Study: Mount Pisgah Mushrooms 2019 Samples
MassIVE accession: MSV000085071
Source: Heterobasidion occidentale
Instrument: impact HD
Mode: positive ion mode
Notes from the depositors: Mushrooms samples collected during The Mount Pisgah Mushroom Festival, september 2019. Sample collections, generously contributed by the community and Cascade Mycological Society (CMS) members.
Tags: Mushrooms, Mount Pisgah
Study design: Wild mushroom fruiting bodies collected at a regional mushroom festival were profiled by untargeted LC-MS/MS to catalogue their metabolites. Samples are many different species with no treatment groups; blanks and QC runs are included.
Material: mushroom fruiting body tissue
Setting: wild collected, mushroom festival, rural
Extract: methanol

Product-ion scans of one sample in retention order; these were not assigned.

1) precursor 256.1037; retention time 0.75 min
|peak_mz|I(rel)|
|:-:|:-:|
|84.9995|999|
|94.9831|127|
|95.9884|33|
|104.0801|49|
|116.9449|43|
|123.0179|37|
|128.0470|33|
|129.0556|33|
|144.0788|151|
|148.0155|37|
|151.0176|84|
|165.0486|34|
|179.0124|95|
|197.0265|85|

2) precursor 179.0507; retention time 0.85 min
|peak_mz|I(rel)|
|:-:|:-:|
|77.0094|147|
|79.0247|78|
|94.0135|453|
|95.0203|73|
|103.0284|202|
|105.0175|137|
|105.0433|104|
|107.0236|158|
|109.0383|999|
|118.0186|169|
|119.0227|103|
|133.0413|299|
|134.0440|70|
|137.0373|462|

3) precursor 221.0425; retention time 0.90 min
|peak_mz|I(rel)|
|:-:|:-:|
|79.0001|23|
|80.0202|25|
|95.0563|22|
|105.0419|28|
|107.0337|270|
|108.0420|637|
|159.0586|50|
|164.9969|41|
|169.0441|59|
|170.0504|76|
|185.0630|723|
|186.0704|999|
|187.0718|39|
|221.0426|245|

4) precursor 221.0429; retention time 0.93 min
|peak_mz|I(rel)|
|:-:|:-:|
|80.0197|30|
|81.0280|36|
|107.0343|273|
|108.0418|807|
|109.0447|30|
|146.0481|29|
|158.0501|29|
|159.0572|75|
|169.0433|77|
|170.0509|69|
|185.0633|841|
|186.0707|999|
|187.0723|56|
|221.0409|223|

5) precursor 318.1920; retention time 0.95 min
|peak_mz|I(rel)|
|:-:|:-:|
|86.0674|261|
|101.0438|104|
|114.0656|999|
|115.0693|45|
|142.0637|231|
|143.0957|25|
|171.0912|27|
|173.1084|801|
|174.1109|48|
|201.1054|250|
|231.1539|74|

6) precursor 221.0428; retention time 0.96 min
|peak_mz|I(rel)|
|:-:|:-:|
|81.0280|28|
|105.0421|20|
|107.0335|235|
|108.0414|596|
|109.0437|24|
|133.0054|32|
|159.0587|81|
|164.9984|23|
|169.0428|65|
|170.0501|82|
|185.0629|786|
|186.0703|999|
|187.0753|37|
|221.0414|272|

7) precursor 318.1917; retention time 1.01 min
|peak_mz|I(rel)|
|:-:|:-:|
|86.0674|322|
|101.0437|102|
|114.0656|999|
|115.0692|59|
|142.0631|219|
|173.1083|634|
|174.1107|44|
|201.1056|219|
|231.1550|47|

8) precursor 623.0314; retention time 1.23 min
|peak_mz|I(rel)|
|:-:|:-:|
|289.9296|63|
|331.9438|114|
|351.9497|71|
|393.9638|219|
|413.9716|123|
|415.9666|127|
|455.9818|159|
|457.9756|63|
|475.9903|193|
|477.9845|357|
|540.0042|960|
|541.0082|84|
|558.0168|307|
|623.0320|999|

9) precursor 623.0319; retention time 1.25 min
|peak_mz|I(rel)|
|:-:|:-:|
|289.9306|60|
|331.9442|134|
|351.9509|78|
|393.9637|192|
|413.9712|133|
|415.9669|107|
|455.9828|163|
|457.9797|45|
|475.9896|220|
|477.9853|312|
|540.0043|868|
|541.0110|91|
|558.0159|285|
|623.0316|999|

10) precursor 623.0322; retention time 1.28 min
|peak_mz|I(rel)|
|:-:|:-:|
|269.9245|53|
|289.9295|59|
|331.9446|124|
|351.9524|82|
|393.9639|187|
|413.9687|115|
|415.9644|118|
|455.9838|178|
|475.9892|228|
|477.9850|400|
|540.0039|977|
|541.0066|108|
|558.0152|296|
|623.0321|999|

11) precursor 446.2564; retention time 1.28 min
|peak_mz|I(rel)|
|:-:|:-:|
|86.0674|297|
|101.0443|210|
|129.0423|140|
|139.0280|100|
|153.0446|113|
|170.0730|221|
|188.0846|176|
|198.0685|999|
|199.0738|132|
|201.1048|111|
|239.0238|90|
|252.1216|121|
|311.1584|229|
|347.0980|227|

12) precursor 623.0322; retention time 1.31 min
|peak_mz|I(rel)|
|:-:|:-:|
|289.9322|73|
|331.9438|83|
|351.9520|85|
|393.9634|226|
|413.9693|111|
|415.9686|134|
|455.9820|199|
|457.9760|68|
|475.9881|218|
|477.9847|379|
|540.0034|968|
|541.0034|116|
|558.0156|323|
|623.0312|999|

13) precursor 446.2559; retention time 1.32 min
|peak_mz|I(rel)|
|:-:|:-:|
|84.0160|63|
|86.0674|352|
|101.0439|350|
|129.0421|133|
|139.0268|66|
|170.0723|205|
|188.0827|111|
|198.0694|999|
|199.0726|188|
|231.1532|126|
|252.1200|68|
|311.1620|239|
|312.1597|63|
|347.0963|109|

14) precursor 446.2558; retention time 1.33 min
|peak_mz|I(rel)|
|:-:|:-:|
|86.0680|392|
|101.0440|315|
|125.0462|81|
|129.0425|122|
|139.0263|69|
|170.0716|207|
|173.1077|64|
|188.0836|126|
|198.0691|999|
|199.0720|134|
|201.1055|58|
|231.1573|63|
|252.1201|82|
|311.1592|249|

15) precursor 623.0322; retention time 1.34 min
|peak_mz|I(rel)|
|:-:|:-:|
|287.9337|42|
|331.9434|75|
|351.9519|76|
|393.9618|167|
|413.9700|118|
|415.9662|99|
|455.9827|150|
|457.9788|53|
|475.9898|183|
|477.9854|321|
|540.0039|888|
|541.0051|93|
|558.0150|282|
|623.0325|999|

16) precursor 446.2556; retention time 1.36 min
|peak_mz|I(rel)|
|:-:|:-:|
|86.0676|386|
|101.0438|325|
|111.0297|76|
|125.0465|68|
|129.0423|159|
|139.0264|84|
|170.0724|245|
|188.0838|147|
|198.0691|999|
|199.0723|106|
|201.1061|85|
|231.1540|102|
|252.1184|103|
|311.1596|254|

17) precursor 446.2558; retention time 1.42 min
|peak_mz|I(rel)|
|:-:|:-:|
|86.0676|446|
|101.0442|357|
|125.0460|82|
|129.0418|135|
|139.0273|79|
|153.0434|69|
|170.0723|262|
|188.0843|152|
|198.0689|999|
|199.0727|97|
|201.1054|66|
|231.1544|78|
|252.1193|81|
|311.1602|275|

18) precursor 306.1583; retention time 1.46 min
|peak_mz|I(rel)|
|:-:|:-:|
|125.0843|52|
|145.0253|65|
|166.0700|75|
|189.0601|104|
|194.0702|56|
|288.1468|58|
|306.1564|999|

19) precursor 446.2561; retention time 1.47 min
|peak_mz|I(rel)|
|:-:|:-:|
|86.0675|478|
|101.0439|352|
|125.0463|102|
|129.0415|130|
|139.0273|86|
|153.0442|70|
|170.0723|266|
|188.0836|145|
|198.0692|999|
|199.0733|108|
|201.1054|68|
|231.1544|86|
|252.1197|89|
|311.1598|279|

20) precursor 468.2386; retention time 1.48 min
|peak_mz|I(rel)|
|:-:|:-:|
|86.0673|69|
|123.0337|69|
|168.0561|90|
|198.0712|81|
|225.0355|91|
|246.1043|168|
|256.0757|682|
|321.1452|347|
|351.1572|303|
|369.1627|152|
|437.1940|203|
|438.2001|125|
|454.1965|77|
|468.2379|999|

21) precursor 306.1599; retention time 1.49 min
|peak_mz|I(rel)|
|:-:|:-:|
|122.0351|45|
|131.0624|41|
|166.0671|48|
|189.0586|136|
|197.0293|50|
|252.8771|45|
|256.0819|44|
|263.1345|60|
|288.1484|91|
|304.1378|39|
|306.1587|999|

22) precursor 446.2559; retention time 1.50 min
|peak_mz|I(rel)|
|:-:|:-:|
|86.0678|468|
|101.0440|322|
|125.0463|85|
|129.0417|119|
|139.0270|108|
|153.0445|59|
|170.0724|269|
|188.0845|155|
|198.0695|999|
|199.0719|120|
|201.1062|74|
|231.1544|93|
|252.1192|87|
|311.1609|275|

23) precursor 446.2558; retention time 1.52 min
|peak_mz|I(rel)|
|:-:|:-:|
|86.0677|440|
|101.0439|330|
|125.0466|94|
|129.0415|132|
|139.0271|108|
|153.0442|72|
|170.0723|287|
|188.0844|161|
|198.0690|999|
|199.0714|112|
|201.1050|89|
|231.1546|88|
|252.1191|77|
|311.1598|259|

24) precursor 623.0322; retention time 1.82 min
|peak_mz|I(rel)|
|:-:|:-:|
|289.9308|59|
|331.9435|114|
|351.9507|105|
|393.9634|234|
|413.9702|131|
|415.9661|162|
|455.9819|193|
|457.9779|70|
|475.9886|189|
|477.9863|331|
|540.0039|980|
|541.0035|86|
|558.0157|353|
|623.0319|999|

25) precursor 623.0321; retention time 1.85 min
|peak_mz|I(rel)|
|:-:|:-:|
|289.9326|65|
|331.9439|109|
|351.9522|69|
|393.9630|242|
|413.9699|136|
|415.9662|147|
|455.9843|172|
|457.9787|65|
|475.9896|234|
|477.9865|366|
|540.0049|942|
|541.0060|108|
|558.0150|281|
|623.0319|999|

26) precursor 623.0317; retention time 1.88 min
|peak_mz|I(rel)|
|:-:|:-:|
|289.9310|54|
|331.9432|117|
|351.9509|84|
|393.9630|208|
|413.9688|142|
|415.9654|151|
|455.9846|211|
|457.9785|58|
|475.9889|220|
|477.9865|381|
|540.0032|881|
|541.0039|95|
|558.0157|339|
|623.0323|999|

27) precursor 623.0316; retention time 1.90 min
|peak_mz|I(rel)|
|:-:|:-:|
|289.9311|61|
|331.9436|127|
|351.9509|82|
|393.9630|246|
|413.9706|132|
|415.9669|142|
|455.9819|193|
|457.9761|60|
|475.9900|212|
|477.9843|345|
|540.0040|969|
|541.0070|106|
|558.0145|318|
|623.0317|999|

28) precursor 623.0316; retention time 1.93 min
|peak_mz|I(rel)|
|:-:|:-:|
|289.9324|67|
|331.9437|99|
|351.9505|74|
|353.9461|57|
|393.9627|210|
|413.9689|124|
|415.9672|123|
|455.9821|177|
|475.9886|208|
|477.9843|388|
|540.0037|999|
|541.0068|83|
|558.0150|330|
|623.0315|931|

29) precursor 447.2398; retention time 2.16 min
|peak_mz|I(rel)|
|:-:|:-:|
|86.0675|999|
|87.0707|64|
|88.0111|210|
|102.0280|236|
|112.0162|94|
|130.0271|138|
|155.0985|100|
|199.0535|238|
|225.1082|93|
|226.1149|81|
|300.1453|64|
|312.1445|514|
|313.1510|163|
|447.2356|70|

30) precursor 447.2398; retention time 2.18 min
|peak_mz|I(rel)|
|:-:|:-:|
|86.0317|60|
|86.0676|999|
|88.0097|316|
|102.0257|120|
|112.0127|163|
|130.0251|81|
|155.0968|88|
|197.1105|130|
|199.0532|302|
|225.1068|153|
|231.1539|174|
|252.9991|61|
|300.1443|67|
|312.1454|713|
